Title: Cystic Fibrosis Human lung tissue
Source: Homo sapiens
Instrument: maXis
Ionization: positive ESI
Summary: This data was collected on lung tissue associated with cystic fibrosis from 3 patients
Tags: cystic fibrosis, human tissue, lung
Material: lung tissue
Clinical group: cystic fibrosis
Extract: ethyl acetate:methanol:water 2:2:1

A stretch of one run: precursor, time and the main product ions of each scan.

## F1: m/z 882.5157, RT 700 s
above 20% of base peak: 283.019, 882.518, 184.073
5-20%: 601.510, 313.272, 639.504, 599.499, 600.498, 625.524, 879.487, 285.020, 622.479, 602.516, 609.522, 284.022, 286.990, 621.476, 815.476, 461.204
below 5%: 816.484, 239.231, 119.085, 265.010, 315.272, 463.225, 203.181

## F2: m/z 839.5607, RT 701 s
above 20% of base peak: 339.288, 385.273, 337.273, 387.287, 340.291, 184.073
5-20%: 386.276, 363.285, 338.277, 388.291, 361.268, 341.293
below 5%: 505.220, 364.288, 821.539, 803.528, 649.510, 95.085, 119.085, 265.251, 135.116, 437.208, 507.241, 133.099

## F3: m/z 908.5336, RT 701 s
above 20% of base peak: 283.019, 908.528, 626.520, 627.520
5-20%: 625.511, 203.052, 647.496, 340.291, 285.018, 339.293, 284.022, 265.009, 341.288, 841.484
below 5%: 265.248, 628.529, 203.178, 769.597, 839.484

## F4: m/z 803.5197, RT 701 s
above 20% of base peak: 184.073
5-20%: 800.641, 799.659, 801.649, 339.286, 746.609, 185.076, 800.504, 124.998
below 5%: 186.080, 387.287, 361.268, 327.275, 338.272

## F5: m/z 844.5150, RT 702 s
above 20% of base peak: 505.232, 844.517, 184.070, 340.292, 339.288, 506.228, 842.481, 385.275, 120.967, 195.001, 338.280, 841.501
5-20%: 457.240, 507.242, 459.248, 387.288, 389.296, 364.303, 337.274, 489.245, 361.268, 408.245, 341.295, 407.253, 133.104, 198.975, 487.222, 840.624

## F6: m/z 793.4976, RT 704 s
above 20% of base peak: 184.073, 793.495, 195.001, 791.488
5-20%: 146.983, 313.271, 337.268, 339.283, 459.246, 314.279, 606.549, 457.230, 338.281, 455.214, 605.560, 361.262, 335.261, 735.544, 789.597, 364.298, 607.558, 185.066, 363.296, 340.295, 263.234, 124.999, 439.223, 540.489

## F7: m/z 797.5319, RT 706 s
above 20% of base peak: 184.074
5-20%: 339.288, 794.508, 185.075, 361.272, 125.000, 793.502, 795.601
below 5%: 146.981, 433.229, 794.603, 313.276

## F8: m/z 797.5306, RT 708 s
above 20% of base peak: 184.073, 339.288
5-20%: 361.271, 794.598, 125.001, 794.495, 185.075, 795.603
below 5%: 340.291, 146.981

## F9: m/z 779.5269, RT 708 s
above 20% of base peak: 184.072
5-20%: 339.286, 185.076, 125.001
below 5%: 186.073, 337.274, 776.592, 361.269, 775.614, 325.271

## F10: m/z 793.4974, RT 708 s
above 20% of base peak: 184.072, 793.493, 791.481, 339.290, 195.001, 361.275, 313.273, 463.219, 314.275
5-20%: 600.501, 433.231, 337.274, 790.455, 363.279, 481.228, 435.185, 601.510, 605.547, 146.984, 453.189, 735.520, 185.076, 176.990, 789.630, 457.240, 362.272, 315.279, 124.935

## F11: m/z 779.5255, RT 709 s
above 20% of base peak: 184.073, 779.537
5-20%: 339.289, 185.075, 361.271
below 5%: 761.509, 362.273, 775.599

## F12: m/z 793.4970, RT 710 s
above 20% of base peak: 339.287, 184.072, 337.271, 791.476, 340.292, 793.498, 361.273
5-20%: 338.275, 435.186, 601.514, 605.557, 600.503, 457.234, 195.001, 341.298, 463.211, 125.000, 146.982, 437.196, 121.104, 461.208, 363.281, 459.258, 436.183, 185.074, 603.516, 141.126, 314.277

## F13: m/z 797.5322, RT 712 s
above 20% of base peak: 184.073, 339.289, 795.514
5-20%: 337.273, 340.294, 361.275, 459.249, 457.232, 120.965, 797.527, 794.606, 795.607
below 5%: 185.074, 359.249, 458.232, 341.294, 146.982, 338.278

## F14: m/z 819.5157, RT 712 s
above 20% of base peak: 817.500, 819.516, 184.073, 339.289, 481.233, 459.248, 340.292, 361.271, 362.280
5-20%: 341.293, 195.004, 815.704, 463.224, 441.245, 479.214, 816.711, 482.237, 176.990, 185.078, 762.512, 121.103, 461.199, 363.281, 460.252, 124.998, 120.965, 203.180, 173.131

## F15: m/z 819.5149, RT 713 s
above 20% of base peak: 817.496, 184.075, 819.516, 339.290, 340.291, 363.289, 459.248, 481.231, 463.220, 361.275, 195.005
5-20%: 461.202, 364.295, 362.275, 337.265, 815.704, 479.215, 464.225, 441.238, 460.252, 341.296, 816.697, 176.994, 480.224, 763.514, 146.981, 385.268, 780.523

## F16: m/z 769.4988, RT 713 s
above 20% of base peak: 184.074
5-20%: 769.500, 339.289, 337.274, 313.272
below 5%: 457.231, 433.233

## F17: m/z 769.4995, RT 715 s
above 20% of base peak: 184.074
5-20%: 339.290, 337.273, 769.501
below 5%: 185.078, 313.274

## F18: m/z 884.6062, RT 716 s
above 20% of base peak: 884.606
5-20%: 817.499
below 5%: 184.074, 283.018, 818.496, 463.217, 461.202, 611.542, 365.101, 819.485, 881.713, 462.203, 723.575

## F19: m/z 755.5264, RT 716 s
above 20% of base peak: 184.073
5-20%: 337.272, 339.290, 185.074
below 5%: 338.276, 340.292, 125.001

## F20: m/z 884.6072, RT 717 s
above 20% of base peak: 884.605
below 5%: 817.489, 184.073, 461.210, 283.021, 818.492, 198.973, 881.660, 347.101, 463.216, 722.549, 815.483, 462.202, 611.540

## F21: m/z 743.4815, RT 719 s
above 20% of base peak: 184.074, 195.003, 743.480
5-20%: 550.490, 551.493, 549.485
below 5%: 125.000, 185.076, 552.497

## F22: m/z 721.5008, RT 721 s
above 20% of base peak: 184.073
5-20%: 549.484, 550.488, 185.079
below 5%: 719.542, 718.547, 556.540

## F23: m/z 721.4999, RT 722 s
above 20% of base peak: 184.075, 549.484
5-20%: 550.491, 125.002
below 5%: 185.075, 718.566

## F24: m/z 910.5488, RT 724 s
above 20% of base peak: 283.018, 910.554, 629.536
5-20%: 627.536, 628.538, 649.516, 284.023, 341.302, 342.305, 198.976, 842.502, 630.538
below 5%: 203.180, 286.990, 265.005, 843.493, 650.520, 133.101, 443.261, 267.264, 907.530, 285.026, 163.150, 339.286, 667.514

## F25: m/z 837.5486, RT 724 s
above 20% of base peak: 339.290, 184.074, 387.288, 577.513
5-20%: 388.292, 340.292, 835.661, 652.590, 385.271, 198.976, 578.522, 146.982, 650.589, 834.579, 805.527, 654.607, 834.637, 787.523, 265.252, 649.526, 788.523, 833.641, 834.515, 151.149
below 5%: 247.236, 337.277, 341.311, 835.486

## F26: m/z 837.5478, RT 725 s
above 20% of base peak: 339.288, 184.073, 387.288, 577.520
5-20%: 340.287, 835.661, 787.526, 578.522, 388.298, 805.524, 649.513, 198.974, 652.598, 109.100, 834.645, 229.192, 651.532, 788.549, 651.596, 650.507, 655.565, 151.145, 833.657, 475.278, 265.246, 186.082, 806.540, 834.526

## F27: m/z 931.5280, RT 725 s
above 20% of base peak: 286.991, 931.528, 653.548
5-20%: 651.544, 654.558, 287.992, 485.205, 305.000, 792.479, 791.489, 198.971, 928.460
below 5%: 794.607

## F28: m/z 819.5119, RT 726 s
above 20% of base peak: 339.289, 184.073, 363.288, 819.512, 195.001, 340.293, 364.291, 815.693, 626.525, 337.274, 627.525
5-20%: 459.253, 185.075, 365.300, 625.507, 817.499, 314.278, 313.271, 816.697, 484.248, 121.103, 109.101, 201.162, 483.242, 387.284, 124.998, 146.983, 176.994

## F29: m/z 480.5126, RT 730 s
above 20% of base peak: 480.516
5-20%: 256.264, 264.270, 464.446, 236.239, 465.447, 228.227

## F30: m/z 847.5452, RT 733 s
above 20% of base peak: 184.072, 847.541, 339.291, 389.299, 340.293, 390.307, 509.267
5-20%: 845.513, 844.513, 341.306, 459.245, 461.264, 843.511, 843.581, 146.983, 195.002, 594.455, 429.291, 510.262, 185.077, 505.235, 391.315, 125.000, 511.279, 411.286
